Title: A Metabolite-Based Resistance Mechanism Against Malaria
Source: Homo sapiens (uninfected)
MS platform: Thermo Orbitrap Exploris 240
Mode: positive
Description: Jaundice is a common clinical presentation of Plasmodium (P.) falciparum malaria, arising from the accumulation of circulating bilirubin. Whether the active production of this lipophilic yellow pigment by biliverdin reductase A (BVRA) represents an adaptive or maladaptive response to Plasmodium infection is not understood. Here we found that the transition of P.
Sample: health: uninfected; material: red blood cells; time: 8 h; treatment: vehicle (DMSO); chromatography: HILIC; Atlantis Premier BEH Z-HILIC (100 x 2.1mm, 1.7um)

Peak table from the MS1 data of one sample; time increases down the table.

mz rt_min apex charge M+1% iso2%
807.1640 1.50 8.1e4 - - -
298.1855 1.50 7.9e4 - - -
540.4462 1.50 6.9e4 - - -
692.1057 1.50 5.6e4 - - -
186.2213 1.52 3.9e5 1 15 -
661.2334 1.52 3.0e5 1 45 -
669.1784 1.52 2.3e5 1 33 33
452.3938 1.52 1.5e5 1 25 -
336.3103 1.52 1.4e5 - - -
698.0899 1.52 1.2e5 - - -
68.2427 1.52 1.2e5 - - -
364.3416 1.52 1.1e5 - - -
705.2426 1.52 5.9e4 - - -
662.1776 1.52 5.8e4 - - -
288.2529 1.52 5.6e4 - - -
286.2008 1.53 4.0e5 - - -
76.0391 1.53 3.5e5 - - -
363.1181 1.53 2.8e5 1 20 -
617.1454 1.53 1.7e5 - - -
407.1442 1.53 1.3e5 - - -
68.6873 1.53 1.3e5 - - -
512.4147 1.53 1.3e5 - - -
154.0451 1.53 1.1e5 - - -
720.2338 1.53 9.0e4 - - -
576.2543 1.53 8.9e4 - - -
803.2964 1.53 8.6e4 1 52 -
227.2115 1.53 7.0e4 - - -
439.3815 1.53 6.4e4 - - -
655.2069 1.53 6.3e4 - - -
124.0391 1.53 6.2e4 - - -
63.9976 1.55 4.5e5 - - -
859.2488 1.55 4.2e5 - - -
260.1124 1.55 4.1e5 - - -
298.0964 1.55 4.1e5 - - -
202.1798 1.55 3.7e5 - - -
301.1178 1.55 3.7e5 - - -
377.1338 1.55 3.1e5 - - -
175.0862 1.55 3.1e5 - - -
331.1283 1.55 3.1e5 - - -
379.1493 1.55 2.8e5 1 31 -
173.0781 1.55 2.7e5 - - -
77.1326 1.55 2.7e5 - - -
316.2113 1.55 2.6e5 - - -
738.2235 1.55 2.6e5 - - -
168.1227 1.55 2.6e5 - - -
139.1227 1.55 2.4e5 - - -
498.1863 1.55 2.2e5 - - -
200.0914 1.55 2.2e5 - - -
395.1442 1.55 2.1e5 - - -
544.2280 1.55 1.9e5 - - -
120.0475 1.55 1.8e5 - - -
301.9570 1.55 1.8e5 - - -
363.1539 1.55 1.4e5 - - -
198.0757 1.55 1.4e5 - - -
697.1891 1.55 1.1e5 - - -
62.0183 1.55 9.3e4 - - -
166.0860 1.55 9.0e4 - - -
77.2441 1.55 8.2e4 - - -
200.2004 1.55 6.7e4 - - -
298.2735 1.55 6.4e4 - - -
656.2103 1.55 6.1e4 - - -
215.1248 1.55 6.0e4 - - -
512.2019 1.55 5.9e4 - - -
244.1903 1.55 5.6e4 - - -
144.1381 1.55 5.5e4 - - -
510.3543 1.56 5.8e5 - - -
480.3439 1.56 5.0e5 - - -
520.3390 1.56 4.8e5 1 38 -
482.3595 1.56 4.4e5 - - -
61.0105 1.56 3.9e5 - - -
261.1229 1.56 3.5e5 - - -
518.3214 1.56 1.9e5 - - -
61.0476 1.56 1.8e5 - - -
468.3437 1.56 1.8e5 - - -
468.3075 1.56 1.6e5 - - -
243.2063 1.56 1.4e5 - - -
510.3901 1.56 1.3e5 - - -
122.0962 1.56 1.1e5 - - -
354.3108 1.56 8.5e4 - - -
125.1071 1.56 7.5e4 - - -
546.3523 1.56 7.4e4 - - -
487.3514 1.58 1.7e5 1 35 -
128.1431 1.58 1.7e5 - - -
84.0806 1.58 1.6e5 - - -
706.2184 1.58 1.5e5 - - -
675.2117 1.58 1.2e5 1 42 -
690.1085 1.58 1.1e5 1 39 -
617.2050 1.58 9.7e4 - - -
178.1223 1.58 8.9e4 - - -
682.1675 1.58 8.5e4 - - -
660.2125 1.58 8.3e4 - - -
702.1388 1.58 6.1e4 - - -
184.9852 1.59 3.3e5 - - -
184.1692 1.59 2.5e5 - - -
674.1342 1.59 9.6e4 - - -
661.1738 1.59 9.4e4 - - -
319.1217 1.61 1.1e5 - - -
194.1172 1.62 1.8e5 - - -
293.1491 1.64 3.6e5 1 16 -
146.1537 1.64 2.2e5 - - -
420.3312 1.64 6.3e4 1 33 -
150.0546 1.67 3.4e5 - - -
139.0499 1.67 2.5e5 - - -
114.0547 1.67 5.6e4 - - -
195.1224 1.69 4.0e5 - - -
80.0248 1.69 2.7e5 - - -
223.1073 1.69 6.3e4 - - -
183.0760 1.69 6.3e4 - - -
651.1442 1.70 2.5e5 - - -
114.0659 1.70 2.2e5 - - -
194.1172 1.72 1.9e5 - - -
835.2851 1.72 8.1e4 1 44 -
184.9852 1.73 3.6e5 - - -
83.0601 1.73 2.8e5 - - -
172.1329 1.73 2.3e5 - - -
102.1275 1.76 2.7e5 1 8 -
88.1119 1.79 6.3e4 - - -
358.2065 1.79 5.8e4 - - -
195.1224 1.83 4.1e5 - - -
616.2085 1.83 1.2e5 - - -
200.0914 1.83 8.7e4 - - -
783.2333 1.84 2.9e5 1 49 13
118.1224 1.84 9.5e4 - - -
293.1491 1.86 3.6e5 1 17 -
212.0721 1.86 1.5e5 - - -
168.0605 1.87 7.4e4 - - -
377.1337 1.87 7.3e4 - - -
184.0965 1.89 1.7e5 - - -
111.0914 1.93 2.8e5 - - -
168.0686 1.93 1.1e5 - - -
159.0471 1.93 6.2e4 - - -
168.0702 1.93 6.0e4 - - -
314.1804 1.95 1.7e5 1 17 -
162.0572 1.95 5.8e4 - - -
230.0954 1.96 1.5e5 1 12 -
258.1695 1.98 1.5e5 1 14 -
266.1383 2.00 1.3e5 - - -
194.1172 2.01 2.0e5 - - -
322.1426 2.03 7.5e4 - - -
160.1078 2.04 1.0e5 - - -
244.1539 2.06 2.2e5 1 16 -
116.1067 2.06 8.4e4 - - -
97.0758 2.09 1.5e5 - - -
353.0471 2.10 6.7e4 1 24 -
267.1450 2.10 6.2e4 - - -
692.1846 2.13 1.3e5 1 43 -
380.2554 2.15 7.8e4 1 25 -
135.1028 2.15 5.5e4 - - -
100.1118 2.16 1.4e5 - - -
275.1097 2.16 9.4e4 1 14 -
274.1391 2.16 9.0e4 - - -
253.1277 2.18 8.1e4 - - -
382.2710 2.18 5.6e4 - - -
298.1854 2.21 1.1e5 1 14 -
270.1543 2.21 7.2e4 - - -
184.9852 2.23 3.3e5 - - -
136.0615 2.24 2.2e5 - - -
120.0652 2.24 1.4e5 - - -
347.1230 2.26 2.1e5 1 19 -
348.1071 2.26 7.1e4 - - -
152.0703 2.27 2.5e5 1 10 -
171.1489 2.29 3.0e5 - - -
136.0615 2.32 3.3e5 1 6 -
242.1747 2.34 5.6e4 - - -
281.1046 2.35 2.3e5 1 16 29
118.1224 2.37 5.1e5 - - -
194.1172 2.38 2.2e5 - - -
192.1590 2.43 1.6e5 1 12 -
208.1328 2.49 1.7e5 1 13 -
181.0828 2.50 4.0e5 - - -
194.1172 2.50 1.9e5 - - -
200.0848 2.52 2.9e5 1 13 -
181.0093 2.54 9.4e4 - - -
99.0914 2.55 5.6e4 - - -
231.0835 2.57 1.3e5 - - -
247.0574 2.57 5.5e4 - - -
265.1178 2.58 1.4e5 1 21 -
752.2134 2.60 4.8e5 1 49 15
139.0497 2.60 1.3e5 - - -
274.9264 2.60 7.8e4 - - -
137.0483 2.61 2.7e5 - - -
375.0088 2.61 1.0e5 - - -
209.1016 2.61 8.3e4 - - -
254.1594 2.61 8.2e4 - - -
198.1597 2.61 6.0e4 - - -
258.9525 2.63 1.5e5 - - -
311.0396 2.63 1.2e5 - - -
212.0484 2.63 6.1e4 - - -
290.1957 2.63 5.8e4 - - -
307.1218 2.63 5.6e4 - - -
94.0649 2.64 2.7e5 - - -
195.0985 2.64 1.2e5 - - -
279.9970 2.64 7.8e4 - - -
175.9983 2.64 5.7e4 - - -
355.0628 2.66 5.4e5 1 19 7
251.1386 2.66 3.5e5 1 13 -
83.0601 2.66 3.5e5 - - -
465.0414 2.66 6.9e4 - - -
162.1293 2.67 1.0e5 1 18 -
137.0511 2.67 7.7e4 - - -
